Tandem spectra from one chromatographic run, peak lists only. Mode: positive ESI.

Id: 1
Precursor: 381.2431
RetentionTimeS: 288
mz_array: [81.0682,129.0222,129.0757,145.0233,146.8623,168.9830,184.9456,191.9989,196.0588,197.0809,207.9940,213.0234,236.9716,245.1522,256.8656,273.1217,302.9765,334.2074,344.9012,364.0009,365.1994,381.2409]
intensity_array: [310,115,122,153,149,176,157,115,142,203,130,130,134,115,176,142,199,111,138,122,119,999]

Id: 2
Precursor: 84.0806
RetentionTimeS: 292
mz_array: [84.0456,84.0803]
intensity_array: [811,999]

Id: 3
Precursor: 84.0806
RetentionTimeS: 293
mz_array: [84.0427,84.0809]
intensity_array: [115,999]

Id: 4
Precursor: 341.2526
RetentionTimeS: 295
mz_array: [77.0057,95.0153,95.0847,118.0882,135.1151,143.9819,157.0665,165.0868,176.9652,177.1300,177.9915,181.0907,197.0817,241.1766,245.1592,245.1932,305.1501,305.2550,323.2423,325.2595,339.2429,341.2511]
intensity_array: [999,441,279,205,227,205,428,183,192,196,188,170,209,183,196,201,170,205,554,454,279,729]

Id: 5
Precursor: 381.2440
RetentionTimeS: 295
mz_array: [113.0192,113.0626,121.1012,129.0461,131.0671,134.9649,144.0499,158.8545,162.0273,185.0341,196.8839,206.9941,211.0644,234.9773,265.0116,321.2549,329.2885,336.1342,363.2566,367.1797,379.3325,381.2413]
intensity_array: [104,168,164,128,104,116,152,176,188,132,156,108,132,112,108,160,128,136,168,152,136,999]

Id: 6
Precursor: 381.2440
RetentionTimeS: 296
mz_array: [75.9647,128.9589,129.0478,135.0085,147.0449,155.9694,161.0290,163.0240,181.0840,188.0021,189.9693,191.1828,222.9614,229.0716,233.0382,255.0151,271.0605,284.2624,325.2475,326.2589,379.2401,381.2465]
intensity_array: [95,107,109,124,104,112,112,104,98,86,81,98,115,92,124,81,89,95,118,109,153,999]

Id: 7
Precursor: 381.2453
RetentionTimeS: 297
mz_array: [79.0515,115.9566,149.0085,175.0389,191.1106,228.9514,229.0732,247.0905,265.0133,308.2093,312.1648,312.9341,313.1530,327.2470,339.0703,345.2206,349.2379,364.1903,365.2602,379.0179,379.2769,381.2493]
intensity_array: [65,74,86,94,79,77,94,67,65,84,72,67,84,84,77,67,72,65,103,115,98,999]

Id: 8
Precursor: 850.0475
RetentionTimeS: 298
mz_array: [84.0820,131.0387,185.9478,212.9158,216.9538,220.9638,225.9313,226.9086,227.9284,246.9254,248.9320,265.9024,322.2516,359.9570,543.9648,655.9872,675.9819,695.9794,747.0131,807.9994,808.9976,850.0534]
intensity_array: [55,56,75,51,49,54,60,49,138,80,71,58,56,50,49,55,181,92,50,999,113,66]

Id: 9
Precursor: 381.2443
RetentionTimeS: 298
mz_array: [96.0136,99.0442,109.0507,131.0077,131.0299,166.9873,193.8400,246.9496,247.0110,247.0894,256.9689,270.1532,280.0011,292.0308,302.9502,341.8700,344.2234,363.2282,365.2441,371.0237,379.2389,381.2404]
intensity_array: [99,86,130,134,108,115,105,105,105,83,140,115,115,105,134,150,108,239,95,86,102,999]

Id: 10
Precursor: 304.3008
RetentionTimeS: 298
mz_array: [80.9497,91.0523,92.0625,99.0770,113.0650,116.9981,119.0006,126.9957,152.9901,155.0184,167.0378,188.8193,189.0880,193.1382,197.8944,199.1657,210.8568,210.9285,216.1791,261.0959,290.2212,304.2983]
intensity_array: [135,334,171,135,160,167,107,114,103,100,92,96,96,153,96,96,149,100,96,121,139,999]

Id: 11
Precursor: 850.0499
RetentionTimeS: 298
mz_array: [89.0610,97.0209,175.9875,227.9261,230.9365,238.9686,245.9420,248.9113,261.1571,266.9343,509.0167,523.9663,543.9559,634.1181,645.0762,655.9815,675.9830,744.1074,807.9384,808.0034,808.9999,850.0462]
intensity_array: [52,34,36,32,32,40,91,51,33,39,36,48,47,34,33,56,76,36,61,999,237,138]

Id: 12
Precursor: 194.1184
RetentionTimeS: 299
mz_array: [83.0223,101.0594,107.0481,111.9299,126.1116,133.0674,133.0867,135.0467,135.1160,135.9322,146.9985,151.9366,152.0826,152.0978,152.1176,154.0834,165.0047,171.9614,177.1193,184.9969,194.1197]
intensity_array: [136,126,153,100,73,113,86,382,40,90,83,90,40,43,60,110,110,90,103,46,999]

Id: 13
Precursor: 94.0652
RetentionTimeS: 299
mz_array: [75.0160,94.0648]
intensity_array: [54,999]

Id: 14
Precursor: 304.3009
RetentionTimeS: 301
mz_array: [88.1128,95.0131,105.0692,107.0695,113.0964,123.0549,123.1170,136.0877,162.0840,162.1414,168.9845,177.0145,190.9503,191.0688,192.9705,221.8698,226.2121,229.0786,246.0960,251.0808,271.1465,284.9777]
intensity_array: [978,804,586,717,999,652,500,739,999,956,760,804,543,847,608,674,891,630,717,760,543,586]

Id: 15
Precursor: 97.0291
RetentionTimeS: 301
mz_array: [87.0015]
intensity_array: [999]

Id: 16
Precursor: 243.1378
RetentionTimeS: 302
mz_array: [84.9573,85.0314,109.0782,123.0775,135.0822,137.1273,158.9984,159.9706,165.9968,171.9962,173.9932,183.9055,191.1865,200.0233,213.9890,219.9986,221.0202,222.0223,227.2058,228.1343,233.1530,243.1358]
intensity_array: [118,99,88,99,112,166,171,102,83,99,112,115,193,112,104,86,102,96,96,107,142,999]

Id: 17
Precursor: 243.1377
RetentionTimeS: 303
mz_array: [84.9599,95.0838,97.1029,102.0986,109.0652,117.0401,123.0799,128.0510,151.1501,157.0202,165.9791,173.0083,175.0432,180.9752,191.0332,201.1238,220.0279,221.1523,223.9955,227.2041,228.1436,238.0819]
intensity_array: [428,599,571,471,414,471,428,400,599,871,542,457,428,500,657,614,442,500,514,999,471,471]

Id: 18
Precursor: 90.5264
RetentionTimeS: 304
mz_array: [76.5131,79.0179,85.5197,88.0228,88.5267]
intensity_array: [434,853,73,999,779]

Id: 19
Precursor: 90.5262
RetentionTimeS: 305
mz_array: [79.0173,83.9540,87.0054,88.0230]
intensity_array: [369,44,206,999]

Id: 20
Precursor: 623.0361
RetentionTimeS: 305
mz_array: [186.9635,196.9625,210.9209,227.9243,228.9104,232.9306,245.9367,246.9230,247.9342,250.9084,267.9405,269.9375,274.9362,289.9460,290.0016,331.9536,352.9430,393.9758,395.9703,455.9878,540.0110,623.0346]
intensity_array: [212,162,604,252,216,162,413,600,176,165,180,183,248,162,194,191,262,216,176,255,313,999]

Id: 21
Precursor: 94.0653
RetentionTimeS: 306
mz_array: [77.0086,94.0657]
intensity_array: [81,999]

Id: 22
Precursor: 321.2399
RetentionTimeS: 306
mz_array: [83.0823,92.0109,95.0141,95.0844,131.0646,155.1156,170.0755,170.9851,187.0189,213.0832,220.9302,229.8957,259.2437,263.0645,274.0046,279.1960,293.0217,294.9612,303.2258,319.1786,319.2256,321.2397]
intensity_array: [69,103,84,57,115,61,46,59,80,103,46,75,46,59,52,63,52,82,50,52,346,999]

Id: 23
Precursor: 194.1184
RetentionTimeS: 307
mz_array: [84.9598,87.0783,88.9434,95.0852,107.0482,109.0553,111.0969,120.0455,133.0860,134.0828,135.0459,135.0874,135.9273,138.9909,139.0422,146.9970,153.0156,177.0117,194.1212]
intensity_array: [116,55,177,161,156,116,146,101,252,166,348,232,217,91,187,146,172,166,999]

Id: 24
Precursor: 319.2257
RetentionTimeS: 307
mz_array: [83.0747,97.0114,99.0419,100.1154,123.0799,150.9759,165.0120,191.1429,191.9715,229.9083,247.0887,255.1134,258.2161,271.0809,275.2532,281.0340,301.8898,302.2474,304.1279,311.1017,319.2293]
intensity_array: [107,110,110,129,64,89,156,40,70,92,70,95,132,34,101,110,92,89,64,129,999]

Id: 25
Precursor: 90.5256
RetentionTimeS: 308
mz_array: [79.0179,85.0201,88.0230]
intensity_array: [158,94,999]

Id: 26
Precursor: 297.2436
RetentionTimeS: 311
mz_array: [79.0543,80.9485,84.0795,95.0504,95.0838,101.0599,102.0931,109.0642,123.0128,123.1148,149.0081,150.1055,163.1520,201.1659,202.1098,210.1326,228.0283,247.0841,261.2313,278.0497,279.2344,280.2426]
intensity_array: [165,141,141,170,170,179,132,193,170,155,132,155,179,189,269,113,137,127,288,259,999,160]

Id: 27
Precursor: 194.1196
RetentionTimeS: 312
mz_array: [84.9577,86.0957,89.0580,95.0841,106.0732,107.9590,117.0911,120.0826,128.9841,135.0421,135.0944,137.0973,147.1091,154.9680,158.0334,159.0793,167.0765,171.9673,177.0082,177.0899,183.0189,194.1162]
intensity_array: [77,64,131,150,64,67,121,115,128,239,188,102,57,102,102,86,57,89,93,115,109,999]

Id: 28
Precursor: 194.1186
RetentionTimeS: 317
mz_array: [87.0799,89.0588,93.0689,98.9694,107.0494,110.0716,133.0902,133.9264,135.0416,136.0477,137.0984,146.9935,160.0927,167.0684,169.9482,170.9622,176.9813,183.9462,194.1208]
intensity_array: [173,341,144,183,322,159,355,183,355,259,130,101,255,115,183,135,235,154,999]

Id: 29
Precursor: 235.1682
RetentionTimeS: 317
mz_array: [81.0693,97.0616,100.9881,101.0543,136.0707,163.0114,179.1024,182.0102,195.9953,212.1365,217.1014,221.1479,224.1036,227.0712,235.1697]
intensity_array: [58,93,33,35,103,98,230,86,61,78,71,81,121,83,999]

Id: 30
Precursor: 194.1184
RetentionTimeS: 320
mz_array: [90.9512,100.9713,102.0652,107.0514,113.9398,117.9686,123.0911,129.9823,133.0491,133.0897,133.9739,135.0477,149.0123,149.1087,151.0034,151.9507,153.0001,166.9846,167.0251,176.0508,176.0682,194.1199]
intensity_array: [105,47,122,86,51,93,76,64,130,69,103,140,105,78,59,110,69,91,86,125,100,999]

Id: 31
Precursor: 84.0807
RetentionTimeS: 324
mz_array: [83.8952,84.0465,84.0812]
intensity_array: [119,510,999]

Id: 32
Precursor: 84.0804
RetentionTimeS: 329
mz_array: [76.9852,84.0811]
intensity_array: [200,999]

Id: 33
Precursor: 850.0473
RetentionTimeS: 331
mz_array: [84.0814,97.0670,175.9875,177.0041,217.1204,227.9258,228.9111,235.0949,245.9348,246.9272,247.9349,295.9387,305.0016,411.9486,472.8051,543.9576,675.9760,752.7996,765.0703,808.0042,808.9947,850.0598]
intensity_array: [44,40,72,48,51,64,100,55,59,59,91,61,56,44,73,42,147,49,65,999,199,72]

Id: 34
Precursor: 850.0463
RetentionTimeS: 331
mz_array: [128.0699,175.0974,176.0349,192.9921,207.9148,215.9740,223.9282,227.9257,229.9192,236.9555,245.9378,248.9172,378.1228,457.0778,471.9524,635.9523,675.9808,695.9851,789.0982,808.0020,809.0103,809.9980]
intensity_array: [90,110,88,85,92,99,90,126,119,85,287,182,105,103,101,99,305,97,110,999,310,135]

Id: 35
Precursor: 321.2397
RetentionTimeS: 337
mz_array: [83.0846,109.1014,117.0711,125.0579,127.1116,151.0955,155.0188,157.0684,181.1190,197.0453,203.0732,205.0353,211.1520,245.8336,258.1400,261.1740,279.1329,305.2264,319.2253,319.2578,319.3166,321.2400]
intensity_array: [133,90,159,186,122,61,106,66,101,82,85,96,66,90,90,122,61,64,167,98,93,999]

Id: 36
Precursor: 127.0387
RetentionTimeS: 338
mz_array: [81.0686,82.0268,82.0661,84.9581,100.0750,104.9514,108.0709,115.0248,127.0385]
intensity_array: [151,111,254,114,70,107,118,136,999]

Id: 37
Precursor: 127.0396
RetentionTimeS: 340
mz_array: [77.9351,84.9588,85.0634,86.0932,88.0244,89.0272,93.0223,95.9531,108.8451,109.0115,109.0280,109.0629,127.0376]
intensity_array: [137,318,147,54,206,171,191,132,166,176,157,103,999]

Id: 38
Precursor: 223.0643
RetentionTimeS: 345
mz_array: [82.0719,87.0418,107.0878,108.0685,115.0753,119.0056,127.0058,132.0672,161.0947,162.9406,164.9859,167.1070,169.0316,178.0273,180.9895,182.9644,184.8719,190.9993,205.1574,207.0292,209.0119,211.0498]
intensity_array: [169,222,285,185,238,211,143,248,122,85,206,180,164,196,238,312,69,999,132,819,317,111]

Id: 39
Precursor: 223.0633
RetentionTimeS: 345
mz_array: [114.9507,119.0012,124.0743,132.9663,137.0795,137.1002,138.0006,160.9546,165.1412,177.0479,182.9554,191.0060,194.9996,198.9952,200.9713,206.9741,207.0370,207.1168,208.0356,209.0113,215.0207,223.0613]
intensity_array: [215,183,240,221,177,348,240,177,177,247,158,322,164,202,259,171,999,196,297,569,215,797]

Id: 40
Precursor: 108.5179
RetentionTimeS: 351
mz_array: [77.0012,81.0713,82.0641,83.9972,87.0066,88.0052,89.9414,90.9025,95.0314,96.0090,97.0085,97.0228,98.0086,98.9875,100.0126,105.0137,106.0161,107.0132]
intensity_array: [244,180,253,193,460,212,180,120,170,999,396,336,396,244,106,124,350,189]

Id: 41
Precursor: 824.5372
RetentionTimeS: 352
mz_array: [117.0629,121.0649,131.0758,160.9553,165.0964,213.1508,258.8532,263.1376,314.9578,318.8161,389.9155,425.9681,441.2701,443.9234,448.2128,523.3322,542.3195,570.0871,657.0594,807.5123,822.0264,824.5413]
intensity_array: [84,119,136,102,110,105,87,99,93,113,107,116,110,87,107,119,96,96,96,151,93,999]

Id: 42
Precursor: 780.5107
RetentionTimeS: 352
mz_array: [87.0412,95.0158,149.0467,157.0149,167.1161,210.0160,213.0465,214.8704,243.0690,249.1334,301.0669,318.9004,324.1277,375.2512,440.0003,520.9535,561.9651,605.5679,693.9971,726.4062,736.0373,780.5157]
intensity_array: [120,107,168,107,120,107,107,145,111,114,126,107,171,114,126,152,126,120,348,133,316,999]

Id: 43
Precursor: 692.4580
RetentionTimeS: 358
mz_array: [95.0829,123.0703,135.1132,157.0129,179.1276,205.1064,253.1452,278.2205,299.1618,303.2304,321.2234,322.9754,327.0077,338.0268,368.7078,421.0685,523.4380,532.3196,603.4240,647.4032,675.4270,692.4642]
intensity_array: [116,106,146,94,116,89,96,89,109,92,99,89,89,92,94,109,96,121,104,148,92,999]

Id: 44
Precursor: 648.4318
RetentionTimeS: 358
mz_array: [81.1030,95.0525,119.0506,123.0339,134.0880,148.0892,149.1298,161.0824,165.0948,175.1001,177.0503,205.1123,242.8754,256.8001,277.2190,343.1556,402.1401,404.9266,463.3062,603.3977,605.4122,648.4312]
intensity_array: [61,61,120,64,57,76,55,86,55,107,86,103,69,68,298,92,86,57,73,163,79,999]

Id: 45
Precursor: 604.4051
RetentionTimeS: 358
mz_array: [121.0664,133.0856,165.0917,172.1316,175.0363,177.1229,190.9925,193.1189,233.1934,259.2053,277.2168,285.0034,315.1949,339.1398,411.2703,447.2670,464.9745,465.1276,535.9978,559.3869,602.3275,604.4108]
intensity_array: [116,103,290,80,88,80,78,88,334,103,151,84,80,111,84,276,101,80,80,231,80,999]

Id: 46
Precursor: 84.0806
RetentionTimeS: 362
mz_array: [84.0434,84.0810]
intensity_array: [423,999]

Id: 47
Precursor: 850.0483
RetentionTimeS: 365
mz_array: [173.9926,179.0991,190.9340,197.8492,207.9207,227.9267,230.9344,236.9572,245.9362,359.9492,384.9804,431.9446,451.9526,543.9711,563.9727,636.3204,675.9769,734.7749,807.9178,808.0057,809.0131,810.0452]
intensity_array: [54,51,54,63,83,113,56,61,73,56,53,66,97,88,56,53,115,54,56,999,167,57]

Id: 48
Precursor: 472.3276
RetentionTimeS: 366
mz_array: [101.0585,101.9398,118.9970,121.0672,133.0898,137.0062,145.0382,157.0883,162.0395,165.0888,177.1274,189.1210,196.9103,242.1978,251.0457,294.8625,307.1295,315.1827,357.1867,363.1791,427.3101,436.2627]
intensity_array: [150,142,161,254,247,138,161,127,198,273,131,123,131,123,146,183,172,999,161,213,247,127]

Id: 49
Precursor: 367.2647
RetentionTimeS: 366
mz_array: [81.0682,83.0099,95.0842,98.9719,115.9977,159.0345,164.9503,168.9178,175.1101,202.9821,219.1470,227.0080,255.0770,270.7779,276.1888,285.0650,307.2188,321.8533,332.8239,341.1503,362.7955,367.2657]
intensity_array: [82,77,106,68,87,85,65,70,65,80,63,70,70,68,104,75,106,65,87,111,94,999]

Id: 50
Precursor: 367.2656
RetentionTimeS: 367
mz_array: [104.9816,111.0832,125.0688,135.1183,136.0395,159.0354,171.0292,197.0779,215.9984,222.1261,241.1276,247.1311,249.0822,281.1169,285.0534,285.1518,299.0612,321.2092,331.1671,365.1287,365.2537,367.2686]
intensity_array: [140,114,89,95,120,101,155,89,95,149,136,101,95,124,127,133,140,108,133,187,162,999]

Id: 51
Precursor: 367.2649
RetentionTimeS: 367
mz_array: [95.0496,98.9705,121.0135,132.9942,137.0066,140.0698,140.9950,167.8602,193.0900,202.8941,223.0586,228.1522,268.9616,287.2143,292.9072,298.7806,305.2517,311.1579,335.2527,362.3530,365.2368,367.2661]
intensity_array: [137,97,88,106,83,91,100,91,91,86,126,88,103,88,100,88,86,108,103,108,208,999]

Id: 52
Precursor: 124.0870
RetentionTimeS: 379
mz_array: [79.0538,83.9269,84.9586,97.0630,105.9377,110.0378,124.0857]
intensity_array: [403,35,173,96,163,144,999]

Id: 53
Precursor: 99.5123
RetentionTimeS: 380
mz_array: [79.0136,79.9972,87.0039,88.0045,88.0224,96.0098,97.0092,97.0271,98.0080]
intensity_array: [120,96,299,598,505,436,999,309,388]

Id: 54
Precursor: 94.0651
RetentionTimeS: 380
mz_array: [76.9307,89.0441,94.0637]
intensity_array: [49,114,999]

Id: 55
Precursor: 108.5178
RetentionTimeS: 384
mz_array: [79.0510,86.0084,87.0038,91.0522,96.0091,97.0106,98.0141,99.0175,106.0179,107.0174]
intensity_array: [66,262,389,202,732,999,262,161,616,222]

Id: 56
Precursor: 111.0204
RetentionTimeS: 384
mz_array: [77.9993,79.0002,79.0173,79.9960,81.9362,83.0604,87.0037,88.0054,88.0229,89.0031,90.0065,94.0282,96.0086,96.9724,97.0096,98.0067,100.0097,102.9567,104.9506,106.0140,107.0126,109.0196]
intensity_array: [80,150,34,90,33,37,236,116,93,79,44,53,115,41,999,293,91,34,34,979,120,141]

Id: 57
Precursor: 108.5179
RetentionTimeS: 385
mz_array: [77.9996,79.9975,86.0062,87.0035,88.0048,95.0116,96.0101,97.0116,98.0059,105.0146,106.0140,107.0146]
intensity_array: [80,88,84,999,92,42,280,228,158,74,324,128]

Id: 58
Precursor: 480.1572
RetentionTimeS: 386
mz_array: [89.0633,145.0237,149.0611,191.0031,207.0377,209.0122,210.0188,223.0642,225.0443,225.9557,226.0388,227.0194,230.0299,280.0300,281.8903,297.0780,299.0630,300.0639,355.0747,358.0616,363.0300,395.2232]
intensity_array: [187,92,97,224,191,117,106,524,999,84,117,147,90,84,90,178,541,163,152,95,81,97]

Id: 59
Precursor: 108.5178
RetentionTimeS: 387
mz_array: [77.0005,78.9984,79.9966,86.0062,87.0045,89.0603,89.9358,95.0101,96.0104,97.0091,98.0060,105.0136,106.0150,107.0111]
intensity_array: [135,371,291,126,771,72,173,379,316,986,143,164,999,148]

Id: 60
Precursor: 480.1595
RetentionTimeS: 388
mz_array: [151.0217,175.0344,191.0053,206.8918,207.0380,208.0433,209.0116,223.0652,224.0669,225.0431,226.0471,228.0331,249.9931,266.9983,283.0394,297.0827,298.0874,299.0597,327.2763,357.0716,437.3549,477.2821]
intensity_array: [184,132,212,188,154,157,206,999,498,818,138,141,135,148,227,440,151,645,132,240,212,234]

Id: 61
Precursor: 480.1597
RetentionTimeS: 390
mz_array: [149.0441,191.0014,192.9815,195.0993,207.0339,208.0356,209.0765,223.0650,224.0675,225.0451,227.0383,228.0351,248.9892,267.0031,285.2680,299.0594,300.0596,303.8393,355.0732,356.0692,419.0607,438.8052]
intensity_array: [140,110,131,127,106,134,110,846,289,999,153,102,134,151,115,367,159,102,193,110,106,123]

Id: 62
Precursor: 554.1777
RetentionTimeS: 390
mz_array: [76.9332,95.0117,129.9861,178.9707,223.0636,225.0427,225.0759,226.0451,248.9871,267.0003,278.9731,298.0840,299.0633,337.1773,355.0688,357.0701,371.1024,427.1066,472.9886,492.2453,521.9238,537.0059]
intensity_array: [179,192,166,166,545,537,222,410,166,188,196,170,288,209,999,183,476,170,179,170,175,175]

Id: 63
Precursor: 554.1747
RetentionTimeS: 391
mz_array: [117.9606,133.9792,139.0743,160.1449,178.9681,187.0565,207.0420,209.0142,223.0609,225.0442,254.0876,285.0191,299.0585,327.2040,341.9018,355.0792,356.0710,371.1066,372.0992,429.0865,481.9827,517.7562]
intensity_array: [266,193,206,219,296,219,270,403,532,999,180,300,497,180,176,382,206,647,257,232,197,184]

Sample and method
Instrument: maXis
Run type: blank
Title: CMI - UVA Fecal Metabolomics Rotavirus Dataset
